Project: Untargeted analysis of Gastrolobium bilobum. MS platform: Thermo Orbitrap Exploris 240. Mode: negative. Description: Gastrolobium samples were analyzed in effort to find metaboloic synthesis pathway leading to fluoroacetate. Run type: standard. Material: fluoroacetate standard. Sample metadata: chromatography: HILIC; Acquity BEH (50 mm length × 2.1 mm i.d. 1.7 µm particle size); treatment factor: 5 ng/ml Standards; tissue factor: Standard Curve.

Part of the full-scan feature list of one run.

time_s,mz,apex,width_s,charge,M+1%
214,88.0040,2.6e4,4,-,-
214,184.8899,2.9e4,2,-,-
214,174.9263,2.7e4,1,-,-
215,335.8910,2.8e4,6,-,-
215,252.8836,3.0e4,5,-,-
215,121.0393,2.8e4,1,-,-
215,250.8874,3.7e4,11,-,-
215,118.0159,2.7e4,7,-,-
215,182.9845,2.4e4,4,-,-
215,285.9084,2.4e4,2,-,-
215,119.9242,3.0e4,7,-,-
215,202.9063,2.9e4,3,-,-
215,163.9857,2.7e4,3,-,-
215,130.9923,2.6e4,1,-,-
215,262.9760,4.2e4,16,-,-
215,147.0187,3.2e4,8,-,-
215,190.8592,3.1e4,4,-,-
215,162.9311,2.6e4,1,-,-
215,230.9007,2.4e4,6,-,-
216,79.0176,4.5e4,1,-,-
216,110.9339,3.2e4,1,-,-
216,335.8651,2.8e4,4,-,-
216,413.8819,2.5e4,3,-,-
216,317.1118,3.8e4,1,-,-
216,316.9205,2.8e4,4,-,-
216,203.0882,2.4e4,2,-,-
216,357.8784,2.3e4,2,-,-
216,179.8405,3.5e4,13,-,-
216,357.8497,2.6e4,1,-,-
216,252.9034,2.5e4,4,-,-
216,118.9267,2.6e4,8,-,-
216,137.8982,3.0e4,2,-,-
216,236.8304,2.4e4,3,-,-
217,96.0203,3.5e4,4,-,-
217,165.0193,2.4e4,2,-,-
217,374.1321,2.7e4,3,-,-
217,288.9145,2.8e4,5,-,-
217,273.8913,2.6e4,2,-,-
217,196.9220,2.4e4,2,-,-
217,242.1762,3.3e4,5,-,-
217,356.1717,3.0e4,1,-,-
217,174.9561,2.9e4,1,-,-
217,323.9092,2.8e4,1,-,-
217,187.8888,2.5e4,2,-,-
217,112.9993,3.1e4,3,-,-
218,104.9290,3.2e4,7,-,-
218,174.8872,3.8e4,3,-,-
218,217.1194,2.8e4,3,-,-
218,137.8982,2.3e4,1,-,-
218,197.8522,3.0e4,2,-,-
218,539.7868,2.8e4,1,-,-
218,174.9261,2.3e4,2,-,-
218,118.0159,3.1e4,2,-,-
218,234.8199,2.8e4,1,-,-
218,82.0285,2.6e4,1,-,-
218,134.0347,2.6e4,4,-,-
218,240.8710,2.4e4,1,-,-
219,305.2158,2.7e4,1,-,-
219,318.8750,3.8e4,2,-,-
219,162.9138,2.7e4,2,-,-
219,218.8538,2.4e4,1,-,-
219,335.8651,3.2e4,2,-,-
219,144.9919,2.9e4,2,-,-
219,384.1610,2.7e4,2,-,-
219,157.8628,2.4e4,4,-,-
219,267.8481,2.5e4,3,-,-
219,227.0523,2.3e4,1,-,-
219,182.9842,2.4e4,2,-,-
219,227.0593,5.0e4,2,-,-
219,282.8413,3.8e4,3,-,-
219,296.8920,3.1e4,6,-,-
219,359.8455,2.8e4,1,-,-
219,236.8304,2.5e4,2,-,-
220,193.8155,2.7e4,2,-,-
220,165.0192,3.3e4,5,-,-
220,245.8866,3.2e4,1,-,-
220,136.8947,3.1e4,5,-,-
220,165.9090,2.6e4,4,-,-
220,356.1716,2.5e4,1,-,-
220,285.9087,2.8e4,1,-,-
221,511.7924,2.5e4,4,-,-
221,227.0548,4.6e4,2,-,-
221,184.9843,4.4e4,5,-,-
221,135.0425,3.9e4,3,-,-
221,134.0347,3.6e4,1,-,-
221,330.8989,2.6e4,4,-,-
221,252.8837,2.6e4,2,-,-
221,130.9397,4.4e4,10,-,-
221,408.8813,3.4e4,2,-,-
221,202.9291,2.6e4,4,-,-
221,197.8522,3.1e4,1,-,-
221,229.9162,2.5e4,2,-,-
221,402.1635,3.5e4,7,-,-
221,174.8872,2.6e4,1,-,-
221,150.9345,3.1e4,8,-,-
221,267.8480,2.4e4,1,-,-
221,267.8777,3.5e4,9,-,-
221,384.1611,3.3e4,2,-,-
221,357.8784,2.6e4,1,-,-
221,213.9117,2.4e4,1,-,-
